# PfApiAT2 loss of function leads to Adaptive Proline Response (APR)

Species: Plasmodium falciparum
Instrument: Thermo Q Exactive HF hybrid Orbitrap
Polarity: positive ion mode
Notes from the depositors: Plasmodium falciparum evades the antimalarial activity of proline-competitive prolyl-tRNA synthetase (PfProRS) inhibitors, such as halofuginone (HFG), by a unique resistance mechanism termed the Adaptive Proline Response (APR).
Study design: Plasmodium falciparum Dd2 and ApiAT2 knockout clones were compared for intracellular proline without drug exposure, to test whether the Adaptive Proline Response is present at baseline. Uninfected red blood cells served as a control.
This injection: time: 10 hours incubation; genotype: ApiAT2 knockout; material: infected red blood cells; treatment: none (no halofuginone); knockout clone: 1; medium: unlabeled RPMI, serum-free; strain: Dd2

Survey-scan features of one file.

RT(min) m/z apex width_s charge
13.83 687.726 7.4e5 2 -
13.83 756.298 6.4e5 5 -
13.83 758.750 5.7e5 2 -
13.83 795.953 4.4e5 3 -
13.83 722.568 4.1e5 2 -
13.83 716.997 3.3e5 3 -
13.83 794.214 8.8e5 2 -
13.83 754.299 7.3e5 2 -
13.83 755.098 7.1e5 4 -
13.83 721.666 5.2e5 3 -
13.83 687.595 5.0e5 3 -
13.83 722.285 5.0e5 2 -
13.83 687.819 4.9e5 3 -
13.83 754.147 4.1e5 5 -
13.83 689.635 3.8e5 2 -
13.83 722.145 3.6e5 3 -
13.84 658.611 1.1e6 2 -
13.84 757.650 9.7e5 2 1
13.84 797.526 8.1e5 3 -
13.84 756.595 7.4e5 10 -
13.84 798.154 6.4e5 2 -
13.84 796.629 5.8e5 3 -
13.84 755.848 5.3e5 4 -
13.84 765.452 4.8e5 3 -
13.84 755.444 4.0e5 2 -
13.84 795.895 2.9e5 2 -
13.84 688.545 2.7e6 8 -
13.84 797.421 1.6e6 5 -
13.84 756.699 7.4e5 2 -
13.84 719.285 6.2e5 2 -
13.84 798.315 5.4e5 3 -
13.84 687.906 5.2e5 2 -
13.84 794.102 4.8e5 2 -
13.84 795.367 4.7e5 6 -
13.84 631.168 4.5e5 8 -
13.84 755.189 4.1e5 2 -
13.84 719.760 3.4e5 2 -
13.85 721.572 1.1e6 3 -
13.85 688.773 9.4e5 3 -
13.85 794.047 9.3e5 1 -
